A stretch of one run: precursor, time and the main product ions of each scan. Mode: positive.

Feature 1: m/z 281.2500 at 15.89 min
(263.2737,999) | (245.2282,275) | (223.2189,217) | (225.2512,128) | (207.1910,75) | (235.2952,71) | (165.1197,67) | (264.2115,58) | (123.0890,57) | (221.2412,56) | (179.1323,56) | (239.2228,52) | (181.1977,51) | (109.0747,50) | (137.1626,49) | (205.1916,43) | (151.1449,41) | (111.0896,39) | (197.1960,39) | (153.1606,37) | (97.1298,37) | (183.1894,37) | (224.1020,37) | (169.1662,37) | (193.1845,36) | (189.2149,32) | (155.1534,32) | (125.1306,31) | (149.1646,29) | (127.1051,28) | (121.1278,27) | (135.1025,22) | (175.1814,19) | (253.2479,19) | (249.2343,17) | (203.1460,17)

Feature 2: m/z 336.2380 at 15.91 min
(318.2444,999) | (291.2544,983) | (306.2582,226) | (280.2663,208) | (319.2534,207) | (306.8776,100) | (290.2449,80) | (278.1915,70) | (300.3585,69) | (301.2027,62) | (224.2441,52) | (149.0368,51) | (294.2987,49) | (276.2170,45) | (308.2149,37) | (222.2138,34) | (279.1624,32) | (317.3078,31) | (252.2155,29) | (165.1399,29) | (302.3634,28) | (304.1928,27) | (234.2227,25) | (137.1307,24) | (176.1563,24) | (193.1255,24) | (298.3658,22) | (250.2032,22) | (124.1503,22) | (266.3087,22) | (260.2199,21) | (264.1728,21) | (166.1359,20) | (150.0538,20) | (221.1048,20) | (262.2145,20)

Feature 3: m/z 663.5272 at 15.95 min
(551.4778,999) | (524.4412,447) | (631.6025,446) | (558.5491,183) | (542.5726,134) | (616.5864,132) | (550.5145,121) | (588.5305,102) | (600.5842,93) | (502.4993,71) | (412.2732,49) | (571.5527,48) | (460.4574,43) | (485.4707,39) | (654.9388,38) | (645.5530,36) | (543.5418,35) | (552.3130,29) | (519.4500,28) | (486.4867,27) | (587.6035,25) | (459.4711,22) | (526.5814,19) | (489.5785,17) | (646.5495,17) | (585.1270,17) | (446.5253,17) | (508.5157,17) | (487.4634,17) | (504.5625,15) | (573.5857,15) | (553.4706,14) | (545.6183,14) | (450.4695,13) | (403.3867,13) | (140.0396,12)

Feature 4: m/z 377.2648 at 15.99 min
(345.2596,999) | (359.3083,329) | (341.3777,31) | (319.2407,29) | (321.2615,26) | (331.2240,24) | (349.3626,22) | (295.2285,21) | (123.0316,21) | (335.1706,19) | (317.1949,18) | (251.1277,17) | (255.0661,17) | (263.1892,15) | (293.2679,13) | (221.1183,12) | (237.1142,11) | (148.9989,11) | (360.3319,11) | (320.3124,10)

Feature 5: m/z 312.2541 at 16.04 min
(183.0963,999) | (294.2552,284) | (281.2602,215) | (295.2343,88) | (263.3214,70) | (156.1649,50) | (284.3487,50) | (253.2716,23) | (184.0154,22) | (276.2979,21) | (282.2519,19) | (245.2685,19) | (267.2805,17) | (95.1302,17) | (293.3616,16) | (165.0670,16) | (256.3104,16) | (139.1347,11)

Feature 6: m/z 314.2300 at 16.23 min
(296.2946,999) | (149.0596,219) | (150.0630,142) | (271.2830,56) | (165.1633,54) | (296.2601,50) | (95.0854,40) | (97.1015,39) | (123.1161,35) | (109.1013,32) | (192.1071,19) | (247.2415,18) | (95.9430,18) | (189.8659,17) | (277.7419,15) | (92.0431,13)

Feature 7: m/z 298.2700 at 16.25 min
(281.2952,999) | (280.3245,268) | (245.1899,78) | (200.1584,78) | (154.1541,64) | (252.3011,39) | (179.0850,34) | (256.3163,31) | (262.2929,26) | (242.2227,22) | (282.1851,21) | (169.0772,20) | (97.0823,20) | (266.2272,20) | (157.0675,19) | (139.1729,17) | (127.1689,16) | (183.1892,15) | (197.2350,13) | (137.0632,13) | (185.2191,13) | (180.1207,12) | (193.1475,11) | (140.1866,10) | (214.2339,10) | (216.2098,10)

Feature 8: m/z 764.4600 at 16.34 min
(729.4576,999) | (271.0497,424) | (156.9741,245) | (746.5735,98) | (728.3698,73) | (384.7231,59) | (385.3426,55) | (687.5502,52) | (747.6562,50) | (652.6404,34) | (651.7067,34) | (499.3459,30) | (403.3387,29) | (343.2760,24) | (615.1848,24) | (229.1223,23) | (498.2469,20) | (457.3729,19) | (706.7749,19) | (459.3420,19) | (688.5702,18) | (679.5924,17) | (730.4958,16) | (517.3402,16) | (662.5673,15) | (613.4685,15) | (720.5742,14) | (704.5043,12) | (721.5519,12) | (690.5243,11) | (727.0781,11) | (289.2350,10)

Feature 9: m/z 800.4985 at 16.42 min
(227.1971,999) | (783.6139,387) | (701.1188,113) | (782.9998,100) | (688.6913,99) | (487.4013,91) | (531.4905,54) | (227.9470,36) | (235.1469,29) | (727.8036,25) | (661.6672,24) | (359.3982,21) | (660.6698,19) | (699.5034,18) | (619.4442,15) | (199.1880,15) | (381.3717,15) | (287.1842,15) | (687.6517,13) | (647.7242,13) | (363.2689,12) | (425.3999,12) | (407.2519,12) | (791.9409,12) | (714.7911,11) | (601.3860,11)

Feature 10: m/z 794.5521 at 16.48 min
(647.4278,999) | (563.3697,847) | (665.4377,189) | (581.3807,105) | (629.4161,58) | (507.3076,21) | (479.3133,21) | (591.3649,20) | (573.3552,15)

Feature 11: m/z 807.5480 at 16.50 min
(647.4280,999) | (563.3701,310) | (665.4387,270) | (731.4856,132) | (749.4958,126) | (581.3815,52) | (629.4194,35) | (807.5528,35) | (591.3647,31) | (675.4228,26) | (545.3583,16) | (103.0393,11)

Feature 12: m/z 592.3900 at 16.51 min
(103.0390,999) | (104.0423,242) | (592.3876,235) | (278.2192,156) | (165.0908,144) | (277.2164,140) | (279.2224,117) | (105.0430,109) | (147.0653,101) | (235.1183,71) | (233.1897,66) | (121.0646,66) | (166.0944,64) | (234.1929,62) | (463.2446,55) | (209.1173,54) | (236.1208,37) | (122.0679,35) | (133.0855,34) | (322.2441,34) | (210.1201,34) | (323.2495,32) | (235.1956,31) | (148.0688,27) | (237.1227,26) | (575.3659,26) | (321.2409,21) | (490.2994,20) | (167.0966,18) | (259.2050,17) | (147.0817,17) | (508.3057,17) | (191.0915,16) | (184.0742,16) | (149.0947,16) | (211.1226,16)

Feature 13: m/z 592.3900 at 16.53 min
(575.4227,999) | (463.2624,796) | (462.2679,693) | (574.4586,515) | (235.0890,298) | (278.2097,294) | (461.2402,252) | (277.2060,243) | (279.1648,239) | (322.2560,227) | (236.0833,215) | (479.4446,183) | (323.2371,163) | (321.2561,152) | (209.0522,131) | (280.1250,115) | (237.0825,111) | (165.0866,104) | (573.6461,97) | (480.4099,96) | (210.1102,82) | (490.3813,80) | (191.1428,79) | (281.1184,61) | (234.2022,57) | (147.0348,54) | (478.5194,54) | (166.0610,53) | (192.0271,53) | (254.1051,49) | (211.0950,47) | (233.2352,46) | (255.1011,46) | (489.3295,46) | (366.3523,45) | (324.2558,42)

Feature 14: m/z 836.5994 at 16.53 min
(563.3698,999) | (647.4275,686) | (581.3804,184) | (665.4372,108) | (591.3650,84) | (507.3052,66) | (479.3120,56) | (497.3232,48) | (545.3594,35) | (462.2846,35) | (573.3533,34) | (731.4875,31) | (629.4164,31) | (489.2973,27) | (675.4227,23) | (496.2405,17)

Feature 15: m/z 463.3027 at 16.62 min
(405.3177,999) | (445.4332,475) | (446.3492,300) | (370.7350,250) | (444.4733,102) | (406.2206,99) | (403.3760,76) | (427.4918,76) | (417.4257,66) | (350.4299,59) | (454.7761,50) | (407.2937,49) | (418.3493,42) | (431.4002,41) | (351.3342,40) | (376.4156,37) | (404.4002,37) | (419.3867,29) | (400.4250,29) | (362.3817,23) | (363.3086,23) | (389.4065,22) | (435.4453,21) | (341.3058,20) | (349.3821,19) | (388.6943,17) | (428.4613,17) | (323.3760,17) | (123.0059,16) | (421.2989,16) | (375.4074,15) | (391.3469,14) | (149.1400,13) | (343.2999,13) | (409.1348,13) | (325.3765,12)

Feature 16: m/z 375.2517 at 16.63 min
(291.1692,999) | (274.1474,668) | (259.0891,290) | (318.1639,191) | (317.1812,158) | (357.2662,99) | (331.2585,62) | (292.1404,56) | (290.2231,34) | (301.1154,34) | (275.1259,33) | (217.0559,33) | (255.2079,30) | (330.2286,29) | (232.0726,29) | (319.1006,24) | (358.2302,19) | (333.2300,19) | (259.7271,16) | (332.2173,16) | (360.2477,13) | (253.1463,13) | (347.3377,12) | (256.1267,10)

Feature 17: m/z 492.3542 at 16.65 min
(363.2738,999) | (364.2773,752) | (303.1811,145) | (418.2220,124) | (380.2751,120) | (375.2512,103) | (379.2684,95) | (281.1953,86) | (393.3208,79) | (394.3264,70) | (362.1611,55) | (140.1436,51) | (405.2486,49) | (129.1276,39) | (433.3537,37) | (434.3575,36) | (337.2719,34) | (111.1170,31) | (417.2184,30) | (209.1508,29) | (282.2012,26) | (474.2757,25) | (361.1563,23) | (447.3401,22) | (289.8071,17) | (140.1070,15) | (321.2257,15) | (149.0612,13) | (406.7290,13) | (376.1633,12) | (146.8242,12) | (271.9857,12)

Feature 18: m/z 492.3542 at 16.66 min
(363.3552,999) | (405.3291,808) | (364.3295,428) | (474.3777,250) | (379.3316,213) | (483.8304,157) | (380.3061,151) | (393.3559,71) | (436.2698,66) | (418.4014,43) | (394.3829,39) | (447.3501,37) | (475.2777,34) | (434.4027,29) | (433.4663,27) | (429.3803,26) | (281.2809,25) | (473.4528,20) | (446.4390,19) | (337.3280,19) | (407.4295,15) | (456.5130,14) | (406.2336,14) | (365.0789,14) | (417.3060,14) | (292.0454,14) | (321.3313,14) | (432.4570,13) | (435.2761,11) | (404.4261,11) | (282.2290,10)

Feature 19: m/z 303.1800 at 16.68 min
(246.9025,999) | (285.1997,761) | (219.1468,341) | (190.7876,303) | (257.1777,159) | (220.1534,154) | (135.0067,118) | (245.2190,95) | (201.1172,85) | (275.3094,85) | (285.8476,82) | (233.2557,80) | (181.1735,71) | (149.1251,67) | (205.0853,67) | (203.1582,60) | (215.2234,58) | (247.7755,57) | (261.2015,51) | (229.2512,51) | (163.0783,50) | (217.1493,48) | (179.2002,48) | (175.1934,43) | (243.2198,41) | (259.1564,41) | (177.1048,38) | (189.2131,37) | (165.1285,37) | (123.1458,36) | (107.1164,34) | (109.1300,28) | (137.0896,27) | (151.1004,24) | (231.2174,24) | (284.2875,22)

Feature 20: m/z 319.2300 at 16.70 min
(301.2778,999) | (197.1883,373) | (217.1533,159) | (273.2459,142) | (135.0841,119) | (191.1401,111) | (283.2614,68) | (149.0756,62) | (263.2351,60) | (231.2239,41) | (165.1767,39) | (219.0872,36) | (205.1762,35) | (261.2159,34) | (193.0965,33) | (302.3094,32) | (291.3632,32) | (243.2037,30) | (300.3063,29) | (235.2203,29) | (177.1645,27) | (277.2275,26) | (262.2556,25) | (245.2774,24) | (151.1971,24) | (249.2991,23) | (201.2497,23) | (197.8855,21) | (189.1662,21) | (123.0833,20) | (169.1699,19) | (207.1724,17) | (221.2047,16) | (175.2207,16) | (163.1620,16) | (217.7757,15)

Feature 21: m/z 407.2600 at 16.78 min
(304.1825,999) | (377.2665,564) | (305.1638,530) | (376.2932,416) | (303.1902,340) | (389.3161,254) | (168.9969,67) | (375.2572,52) | (186.0937,43) | (185.1024,40) | (361.3048,31) | (407.2562,27) | (388.3274,26) | (350.9979,26) | (378.1722,22) | (371.3759,21) | (306.1924,19) | (349.3242,16) | (285.1269,16) | (333.2037,13) | (323.1942,11) | (365.3098,11) | (149.0215,10)

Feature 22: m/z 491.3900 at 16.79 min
(417.2184,999) | (363.2737,717) | (491.3940,655) | (361.1560,282) | (473.2814,209) | (363.1709,73) | (446.3384,46) | (379.2694,41) | (136.0524,39) | (435.2281,29) | (379.1667,27) | (305.0933,24) | (393.3208,20) | (319.1095,19) | (209.1512,15) | (111.1167,15) | (375.1728,14) | (419.2374,13) | (129.1269,12) | (149.0589,11)

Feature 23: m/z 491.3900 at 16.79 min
(473.2748,999) | (363.2928,487) | (435.2449,270) | (417.2664,245) | (379.2648,72) | (446.3784,41) | (474.3501,36) | (419.3446,33) | (433.4442,23) | (393.3925,16) | (455.3369,13)

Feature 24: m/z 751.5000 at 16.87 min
(649.4333,999) | (565.3758,416) | (648.4301,279) | (564.3730,252) | (593.3707,250) | (583.3859,161) | (667.4444,151) | (509.3130,148) | (508.3102,137) | (592.3675,133) | (463.2886,126) | (464.2925,119) | (582.3831,99) | (547.3651,98) | (490.3005,94) | (407.2264,92) | (491.3039,81) | (563.3696,70) | (546.3622,65) | (733.4906,65) | (408.2297,61) | (647.4268,54) | (677.4274,53) | (507.3066,51) | (462.2852,51) | (406.2230,50) | (666.4396,39) | (489.2975,34) | (480.3175,28) | (591.3650,28) | (537.3083,25) | (621.3654,24) | (498.3265,22) | (545.3580,22) | (575.3604,22) | (481.3173,21)

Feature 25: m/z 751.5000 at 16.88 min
(649.5073,999) | (733.5841,463) | (648.5742,327) | (647.6396,69) | (650.2412,48) | (732.6050,40) | (734.5519,17) | (667.5229,15) | (631.6105,13)

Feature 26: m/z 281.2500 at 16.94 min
(263.2043,999) | (245.2206,275) | (235.2177,140) | (264.1886,131) | (223.1777,116) | (169.1698,76) | (123.0373,59) | (246.1920,51) | (225.1747,43) | (165.1204,43) | (151.1561,42) | (207.0940,40) | (221.1721,39) | (137.1084,38) | (205.1739,38) | (141.1248,37) | (197.1575,34) | (239.2202,34) | (149.0974,33) | (211.2108,33) | (155.1640,33) | (183.1223,32) | (163.1084,31) | (179.2290,30) | (153.1931,28) | (95.1311,25) | (111.0930,24) | (181.1319,23) | (139.1238,21) | (253.2312,21) | (167.1618,20) | (97.0631,19) | (135.0773,19) | (193.2359,17) | (175.1983,17) | (180.1588,16)

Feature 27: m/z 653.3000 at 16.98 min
(597.3087,999) | (541.2631,201) | (635.3992,108) | (579.3113,108) | (540.5576,17) | (581.3444,16) | (548.5586,16) | (598.2554,15) | (593.5026,12) | (636.4820,12) | (607.4465,12) | (523.3346,12) | (551.3503,11) | (595.4067,11) | (569.3857,11) | (542.1238,10)

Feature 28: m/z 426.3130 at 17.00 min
(408.3171,999) | (409.2943,884) | (88.0976,706) | (381.2673,376) | (339.2318,320) | (363.3699,294) | (391.2502,162) | (366.3747,135) | (407.3648,117) | (368.3722,90) | (370.2625,89) | (417.8711,83) | (390.3883,81) | (367.3758,81) | (394.3545,74) | (362.4468,72) | (325.2700,71) | (201.2174,64) | (352.3359,60) | (349.0629,53) | (380.4622,52) | (255.2404,47) | (396.3994,47) | (163.1451,46) | (324.3564,46) | (398.4141,45) | (300.2272,42) | (341.2580,41) | (169.1583,40) | (268.1640,40) | (313.2863,39) | (267.2469,38) | (326.3722,37) | (384.3229,37) | (303.2732,37) | (293.2820,35)

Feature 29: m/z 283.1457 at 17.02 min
(227.0606,999) | (265.2053,940) | (247.2015,456) | (151.1396,131) | (123.0125,124) | (141.1530,86) | (137.1350,77) | (177.1107,75) | (266.1610,72) | (163.2094,62) | (165.1766,62) | (171.1613,60) | (239.2191,59) | (191.1942,54) | (225.2100,52) | (264.3311,49) | (213.2141,48) | (99.1333,46) | (109.1378,43) | (127.1078,43) | (241.2664,41) | (226.1573,41) | (167.1843,36) | (237.1993,35) | (185.2027,34) | (181.2051,34) | (223.2637,33) | (113.1553,31) | (125.1614,29) | (135.1212,29) | (248.1528,22) | (184.1502,21) | (139.1660,20) | (155.0940,18) | (169.1795,18) | (255.1682,15)

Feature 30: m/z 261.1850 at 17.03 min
(177.1073,999) | (243.1888,707) | (149.0911,616) | (163.0898,564) | (205.1212,424) | (135.0545,379) | (191.1152,324) | (203.1231,127) | (201.2185,114) | (175.1574,89) | (139.1148,85) | (233.2659,70) | (187.2177,65) | (219.1534,51) | (173.1186,46) | (123.1171,43) | (189.1381,38) | (163.7961,34) | (244.0127,32) | (215.1737,28) | (151.1217,26) | (161.1153,26) | (137.0954,25) | (204.2497,22) | (225.2540,20) | (231.2944,19) | (147.1273,18) | (107.1396,16) | (178.1598,15) | (111.0556,14) | (83.1086,14) | (205.8526,13) | (159.1029,12) | (57.0800,12) | (191.8253,12)

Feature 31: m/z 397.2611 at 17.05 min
(379.3052,999) | (275.1600,521) | (341.2531,256) | (378.3933,173) | (351.3860,155) | (149.0134,147) | (361.3224,147) | (323.2431,133) | (337.2438,119) | (257.1260,104) | (285.1554,98) | (380.2122,77) | (283.1326,63) | (163.1540,53) | (352.3618,47) | (229.1880,47) | (339.1464,46) | (153.1012,44) | (177.0984,43) | (298.3011,42) | (368.4321,42) | (369.3434,41) | (340.3565,39) | (255.1988,36) | (247.2055,35) | (219.1425,35) | (295.2771,34) | (353.3321,32) | (365.4109,31) | (233.1662,29) | (239.1764,28) | (265.2971,27) | (267.1703,27) | (191.0662,26) | (207.1684,25) | (319.2505,25)

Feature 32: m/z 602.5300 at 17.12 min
(490.4919,999) | (463.4899,560) | (593.8675,203) | (140.0996,147) | (489.5708,109) | (585.4761,73) | (584.4985,60) | (448.5224,44) | (502.8556,38) | (351.3361,36) | (462.5409,31) | (594.6331,31) | (544.5089,24) | (491.5610,22) | (503.5023,17) | (488.4985,17) | (566.5539,16) | (461.5355,12) | (353.3346,12) | (530.6070,11) | (549.7816,11) | (485.4900,10) | (517.4855,10) | (464.6653,10) | (587.6877,10)

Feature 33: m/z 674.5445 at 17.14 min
(562.4178,999) | (674.5469,966) | (476.3577,658) | (588.4823,249) | (408.2950,138) | (520.4200,91) | (168.1017,58) | (475.3499,46) | (656.4718,40) | (506.3555,39) | (489.3655,37) | (140.1432,33) | (409.3032,25) | (459.3550,23) | (532.4208,22) | (544.3489,21) | (255.2314,19) | (140.1068,15) | (601.4896,15) | (407.2968,14) | (657.4794,13) | (435.3192,12) | (98.0965,11) | (449.3473,10)

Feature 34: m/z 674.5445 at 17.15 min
(562.4534,999) | (588.5660,296) | (476.3996,205) | (656.5264,91) | (563.4116,42) | (657.4680,39) | (674.5413,33) | (520.5138,33) | (666.1066,22) | (644.5734,20) | (601.6256,19) | (519.4338,19) | (618.5023,18) | (628.5984,17) | (506.4501,16) | (535.5016,13) | (521.4624,13) | (475.4281,13) | (489.3979,12) | (408.4052,12) | (534.4894,11) | (587.4854,11) | (532.5592,11) | (589.6948,10) | (255.2346,10) | (409.4246,10)

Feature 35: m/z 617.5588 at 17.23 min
(617.5596,999) | (140.1434,462) | (505.4338,404) | (478.4231,204) | (393.3087,166) | (366.2977,106) | (254.1725,63) | (504.4433,11) | (280.1884,7) | (279.0242,5) | (392.3148,5)

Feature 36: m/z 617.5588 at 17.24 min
(505.5170,999) | (478.5013,246) | (393.3366,195) | (366.3527,72) | (254.1718,27) | (599.4950,19) | (504.5535,17) | (506.5345,13) | (585.4673,12) | (140.1098,12) | (600.4708,11)

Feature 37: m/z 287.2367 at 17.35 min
(269.1895,999) | (231.1803,135) | (201.1390,134) | (243.1711,124) | (217.1545,102) | (227.0634,93) | (148.9814,85) | (135.0845,85) | (229.1169,85) | (245.1760,71) | (213.1220,69) | (203.0820,67) | (259.1689,60) | (109.1099,58) | (215.1269,50) | (268.3279,46) | (199.2246,44) | (177.1517,39) | (163.1268,37) | (270.0724,36) | (151.0381,34) | (159.1624,32) | (123.0645,32) | (175.1082,32) | (241.2096,32) | (121.1404,31) | (185.0090,31) | (165.0932,29) | (189.1066,29) | (161.1333,29) | (187.0798,28) | (173.0468,25) | (147.0941,24) | (191.1666,18) | (153.1409,16) | (137.1583,16)

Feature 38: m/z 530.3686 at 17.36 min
(373.1804,999) | (485.4104,899) | (512.4219,416) | (404.3421,295) | (403.2914,155) | (467.3822,152) | (513.3195,134) | (521.7394,128) | (336.2703,124) | (359.2910,124) | (375.3718,122) | (209.1544,121) | (235.1367,110) | (472.4030,100) | (292.2715,99) | (486.3606,98) | (389.2693,96) | (449.5031,90) | (335.3435,79) | (484.7433,79) | (291.2914,64) | (495.4650,61) | (498.3823,59) | (277.2422,57) | (253.1336,53) | (265.2161,52) | (321.3379,49) | (297.2477,46) | (133.0817,45) | (165.1711,44) | (470.4710,44) | (428.2764,41) | (247.2062,39) | (427.3210,38) | (315.3362,38) | (494.3609,37)

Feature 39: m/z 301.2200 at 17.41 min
(283.2194,999) | (245.2146,990) | (217.1247,467) | (140.0758,400) | (255.1773,387) | (263.9659,367) | (201.1718,323) | (173.1980,250) | (148.9765,245) | (231.1779,227) | (243.1290,210) | (273.2804,199) | (259.1627,199) | (175.1578,194) | (179.1011,176) | (135.0902,151) | (229.2019,135) | (125.0800,132) | (189.2302,108) | (264.9524,105) | (257.2864,103) | (284.2251,102) | (227.1962,85) | (141.1353,80) | (161.2111,75) | (191.1915,67) | (203.1131,65) | (123.0380,64) | (291.9723,63) | (151.1627,57) | (241.1704,57) | (176.9719,51) | (199.0556,49) | (137.1475,49) | (240.2966,48) | (215.2045,46)

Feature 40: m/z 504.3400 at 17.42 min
(103.0389,999) | (104.0423,285) | (121.0648,182) | (105.0432,168) | (165.0907,119) | (108.0445,92) | (122.0686,92) | (166.0944,85) | (278.2185,58) | (235.1974,57) | (233.1896,56) | (279.2199,53) | (234.1930,52) | (277.2184,47) | (147.0651,44) | (209.1165,37) | (336.1826,34) | (445.2245,32) | (167.0960,29) | (140.1436,28) | (411.0636,27) | (263.0168,25) | (180.0714,22) | (407.4373,22) | (238.7636,21)

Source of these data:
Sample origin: Homo sapiens
Mass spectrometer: LTQ Orbitrap Velos
Sample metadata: material: primary human airway epithelial cells; time: 0 h; method: lipidomics LC-MS/MS positive mode, HSS T3 column, LTQ Orbitrap Velos; treatment: mock infection
Title: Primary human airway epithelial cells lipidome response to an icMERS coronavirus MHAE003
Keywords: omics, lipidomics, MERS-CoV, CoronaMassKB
